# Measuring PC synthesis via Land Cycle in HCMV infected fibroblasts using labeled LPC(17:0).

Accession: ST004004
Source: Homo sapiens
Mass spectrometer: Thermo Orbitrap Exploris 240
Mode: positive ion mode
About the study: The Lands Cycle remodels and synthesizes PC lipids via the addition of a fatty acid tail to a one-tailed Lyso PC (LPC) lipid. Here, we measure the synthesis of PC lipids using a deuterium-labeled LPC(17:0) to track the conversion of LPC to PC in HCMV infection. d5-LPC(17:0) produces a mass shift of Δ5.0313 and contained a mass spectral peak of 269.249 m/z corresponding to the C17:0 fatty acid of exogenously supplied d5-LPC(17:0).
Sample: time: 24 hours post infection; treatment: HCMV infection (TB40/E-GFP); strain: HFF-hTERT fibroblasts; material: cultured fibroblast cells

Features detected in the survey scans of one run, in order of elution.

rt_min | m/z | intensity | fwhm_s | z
7.61 | 878.6823 | 1.9e5 | 5 | -
7.62 | 706.5737 | 4.5e5 | 9 | -
7.62 | 856.5830 | 2.6e5 | 18 | -
7.62 | 676.5267 | 2.3e5 | 8 | -
7.62 | 698.2542 | 1.9e5 | 28 | -
7.64 | 516.5133 | 5.0e5 | 3 | -
7.64 | 679.6509 | 4.1e5 | 3 | -
7.64 | 680.6543 | 3.6e5 | 4 | -
7.64 | 743.5772 | 2.5e5 | 15 | -
7.65 | 578.5309 | 6.0e5 | 4 | -
7.65 | 908.6334 | 3.1e5 | 3 | -
7.65 | 781.5921 | 2.0e5 | 17 | -
7.65 | 359.2045 | 1.7e5 | 6 | -
7.65 | 769.6279 | 1.4e5 | 6 | -
7.66 | 886.6513 | 5.2e5 | 3 | 1
7.66 | 744.6341 | 5.1e5 | 3 | -
7.66 | 756.6241 | 4.3e5 | 6 | -
7.66 | 800.5166 | 2.9e5 | 5 | -
7.66 | 526.3160 | 2.5e5 | 16 | -
7.66 | 844.5037 | 2.1e5 | 5 | -
7.66 | 1500.0990 | 1.8e5 | 3 | -
7.68 | 1465.1033 | 4.7e5 | 3 | -
7.68 | 1486.0822 | 4.4e5 | 4 | -
7.68 | 832.2393 | 2.1e5 | 31 | -
7.69 | 876.5682 | 6.4e5 | 14 | -
7.69 | 770.5076 | 3.9e5 | 6 | -
7.69 | 833.6730 | 2.9e5 | 6 | -
7.70 | 624.6397 | 5.4e5 | 3 | -
7.70 | 816.5878 | 4.3e5 | 10 | -
7.70 | 427.3934 | 3.7e5 | 4 | -
7.70 | 520.3631 | 2.9e5 | 24 | -
7.70 | 479.3195 | 1.9e5 | 11 | -
7.72 | 824.5553 | 4.6e5 | 8 | 1
7.72 | 860.6148 | 4.4e5 | 13 | -
7.72 | 804.5498 | 3.7e5 | 6 | -
7.72 | 893.5589 | 3.2e5 | 13 | -
7.72 | 1182.7649 | 2.7e5 | 3 | -
7.72 | 792.5648 | 2.0e5 | 10 | -
7.72 | 866.5395 | 1.9e5 | 11 | -
7.73 | 696.6128 | 6.4e5 | 5 | 1
7.73 | 861.6182 | 4.1e5 | 10 | -
7.73 | 1151.8132 | 3.8e5 | 5 | 1
7.73 | 235.1692 | 1.7e5 | 5 | -
7.73 | 624.1798 | 1.6e5 | 5 | -
7.74 | 641.5457 | 4.5e5 | 6 | 1
7.74 | 746.5066 | 3.2e5 | 5 | -
7.74 | 848.6144 | 3.1e5 | 11 | -
7.74 | 756.5892 | 3.0e5 | 14 | -
7.74 | 562.4098 | 2.9e5 | 36 | -
7.76 | 809.6515 | 6.8e5 | 10 | 1
7.76 | 877.5721 | 4.5e5 | 11 | -
7.76 | 636.5918 | 4.0e5 | 6 | -
7.76 | 377.2151 | 2.8e5 | 18 | -
7.77 | 803.0828 | 2.4e5 | 6 | -
7.78 | 797.6515 | 5.6e5 | 8 | -
7.78 | 792.0897 | 2.7e5 | 6 | -
7.78 | 502.2926 | 2.2e5 | 15 | -
7.80 | 806.6047 | 6.3e5 | 10 | 1
7.80 | 800.1007 | 3.5e5 | 7 | -
7.81 | 812.5554 | 6.6e5 | 13 | 1
7.81 | 817.5875 | 6.1e5 | 6 | 1
7.81 | 881.5589 | 5.2e5 | 14 | 1
7.81 | 580.5464 | 5.2e5 | 4 | -
7.81 | 854.5396 | 5.1e5 | 10 | -
7.81 | 742.5342 | 4.6e5 | 4 | -
7.81 | 788.5561 | 4.5e5 | 5 | -
7.81 | 789.5728 | 4.4e5 | 3 | 2
7.81 | 816.5506 | 3.3e5 | 5 | -
7.81 | 858.5518 | 3.2e5 | 6 | -
7.81 | 536.4001 | 2.1e5 | 6 | -
7.81 | 228.9660 | 2.1e5 | 38 | -
7.81 | 749.6437 | 1.6e5 | 5 | -
7.81 | 279.1589 | 1.4e5 | 6 | -
7.82 | 859.5711 | 4.1e5 | 10 | -
7.82 | 805.5990 | 2.1e5 | 7 | -
7.82 | 893.6004 | 1.6e5 | 11 | -
7.82 | 811.0972 | 1.5e5 | 5 | -
7.84 | 799.0964 | 5.6e5 | 7 | -
7.84 | 820.6203 | 5.5e5 | 14 | 1
7.84 | 797.0824 | 4.6e5 | 6 | -
7.84 | 886.5901 | 4.1e5 | 13 | 1
7.84 | 850.5943 | 3.6e5 | 6 | -
7.84 | 781.5526 | 2.4e5 | 14 | -
7.84 | 802.1144 | 2.3e5 | 6 | -
7.85 | 600.5194 | 6.5e5 | 6 | -
7.85 | 783.6427 | 4.6e5 | 12 | -
7.85 | 759.6085 | 3.4e5 | 10 | -
7.85 | 644.5728 | 2.5e5 | 17 | -
7.85 | 834.5222 | 1.5e5 | 28 | -
7.86 | 569.4770 | 4.8e5 | 6 | -
7.86 | 1154.9734 | 3.9e5 | 4 | 1
7.86 | 788.1052 | 2.3e5 | 6 | -
7.86 | 858.5965 | 1.6e5 | 10 | -
7.88 | 1339.8821 | 5.1e5 | 5 | 1
7.88 | 1361.8645 | 5.0e5 | 4 | 1
7.88 | 796.5220 | 4.7e5 | 6 | 1
7.88 | 1144.7679 | 4.1e5 | 5 | -
7.88 | 737.5846 | 1.5e5 | 6 | -
7.89 | 946.7172 | 6.1e5 | 3 | -
7.89 | 814.5315 | 6.0e5 | 6 | 1
7.89 | 826.5946 | 6.0e5 | 4 | 1
7.89 | 1122.7860 | 5.4e5 | 3 | -
7.89 | 667.6703 | 5.1e5 | 3 | -
7.89 | 690.5422 | 3.2e5 | 10 | -
7.89 | 968.6992 | 2.9e5 | 4 | -
7.89 | 1137.8042 | 2.1e5 | 3 | -
7.89 | 1158.7814 | 2.0e5 | 5 | -
7.89 | 1521.1058 | 1.5e5 | 3 | -
7.89 | 849.6193 | 1.3e5 | 9 | -
7.90 | 605.5499 | 6.9e5 | 6 | 1
7.90 | 1515.1173 | 2.7e5 | 4 | 1
7.90 | 235.1692 | 2.0e5 | 125 | -
7.90 | 700.6355 | 1.9e5 | 15 | -
7.90 | 341.2686 | 1.9e5 | 10 | -
7.92 | 858.5197 | 3.8e5 | 6 | -
7.92 | 862.6307 | 3.8e5 | 14 | 1
7.92 | 784.5233 | 3.6e5 | 5 | -
7.92 | 692.5581 | 3.5e5 | 6 | -
7.92 | 772.6107 | 3.0e5 | 4 | -
7.92 | 808.6629 | 2.8e5 | 4 | -
7.92 | 572.4882 | 2.5e5 | 18 | -
7.92 | 502.4100 | 2.3e5 | 25 | -
7.92 | 419.3155 | 2.2e5 | 12 | -
7.92 | 852.5027 | 1.7e5 | 6 | -
7.92 | 419.2621 | 1.4e5 | 5 | -
7.92 | 531.2714 | 1.2e5 | 7 | -
7.93 | 763.7278 | 5.3e5 | 3 | 1
7.93 | 558.5086 | 3.7e5 | 3 | -
7.93 | 770.6393 | 3.0e5 | 11 | -
7.93 | 642.6027 | 2.6e5 | 4 | -
7.93 | 704.5777 | 1.6e5 | 9 | -
7.94 | 1148.8018 | 4.4e5 | 4 | 1
7.94 | 563.4642 | 4.1e5 | 4 | 1
7.94 | 807.6339 | 3.3e5 | 14 | 1
7.94 | 1170.7836 | 2.7e5 | 3 | -
7.96 | 852.6100 | 6.1e5 | 5 | 1
7.96 | 818.5657 | 5.4e5 | 9 | 1
7.96 | 800.5556 | 4.7e5 | 8 | 1
7.96 | 523.4717 | 4.5e5 | 5 | 1
7.96 | 684.5893 | 2.1e5 | 4 | -
7.96 | 722.5961 | 2.1e5 | 13 | -
7.96 | 749.6137 | 1.7e5 | 11 | -
7.97 | 479.3922 | 2.5e5 | 6 | -
7.97 | 874.5914 | 2.3e5 | 6 | 1
7.97 | 840.5472 | 2.1e5 | 4 | -
7.97 | 822.5379 | 1.8e5 | 5 | -
7.97 | 887.5937 | 1.4e5 | 8 | -
7.97 | 876.5688 | 1.2e5 | 6 | -
7.98 | 852.5688 | 2.3e5 | 10 | 1
7.98 | 808.6205 | 2.0e5 | 17 | -
7.98 | 857.6000 | 1.6e5 | 12 | -
7.98 | 743.5772 | 1.6e5 | 12 | -
7.98 | 890.5849 | 1.0e5 | 6 | -
7.98 | 867.6624 | 8.4e4 | 6 | -
8.00 | 932.5563 | 1.5e5 | 7 | -
8.00 | 854.6499 | 1.2e5 | 5 | -
8.01 | 761.6524 | 5.7e5 | 10 | 1
8.01 | 850.6307 | 2.7e5 | 10 | -
8.02 | 828.5476 | 2.8e5 | 4 | -
8.02 | 742.5734 | 2.4e5 | 14 | -
8.02 | 718.6339 | 2.3e5 | 4 | 1
8.02 | 868.6411 | 1.8e5 | 9 | -
8.02 | 860.6129 | 1.8e5 | 17 | 1
8.02 | 809.6237 | 1.4e5 | 12 | -
8.04 | 634.5401 | 3.2e5 | 6 | 1
8.04 | 617.5126 | 1.5e5 | 5 | -
8.04 | 634.5764 | 1.2e5 | 4 | -
8.04 | 901.6371 | 9.5e4 | 9 | -
8.05 | 590.5479 | 5.9e5 | 4 | 1
8.05 | 886.5712 | 2.8e5 | 7 | 1
8.05 | 669.6864 | 2.7e5 | 3 | -
8.05 | 804.0905 | 1.7e5 | 7 | 2
8.05 | 599.5030 | 1.6e5 | 3 | -
8.05 | 791.5756 | 9.7e4 | 10 | -
8.06 | 550.5554 | 2.4e5 | 4 | -
8.06 | 639.4955 | 2.3e5 | 6 | -
8.06 | 851.6334 | 1.7e5 | 15 | -
8.06 | 816.5479 | 1.4e5 | 7 | -
8.06 | 585.5279 | 1.1e5 | 6 | -
8.06 | 902.5840 | 1.1e5 | 7 | -
8.06 | 809.6509 | 9.6e4 | 8 | -
8.08 | 773.6520 | 6.4e5 | 9 | -
8.08 | 409.1622 | 8.5e4 | 6 | -
8.09 | 884.5526 | 2.5e5 | 5 | -
8.09 | 792.6268 | 2.0e5 | 8 | -
8.09 | 635.4645 | 1.2e5 | 9 | -
8.09 | 536.1652 | 1.2e5 | 24 | -
8.09 | 906.5351 | 8.9e4 | 5 | -
8.10 | 862.5707 | 5.7e5 | 6 | 1
8.10 | 826.5711 | 3.2e5 | 11 | 1
8.10 | 843.6623 | 2.9e5 | 18 | -
8.10 | 584.5245 | 2.8e5 | 8 | -
8.10 | 868.5555 | 2.8e5 | 11 | 1
8.10 | 1153.8283 | 2.4e5 | 3 | -
8.10 | 549.4876 | 2.3e5 | 8 | -
8.10 | 668.6183 | 2.1e5 | 6 | 1
8.10 | 872.5680 | 1.2e5 | 5 | -
8.10 | 840.6099 | 1.2e5 | 6 | -
8.12 | 589.4798 | 3.8e5 | 7 | 1
8.12 | 580.5659 | 3.8e5 | 4 | -
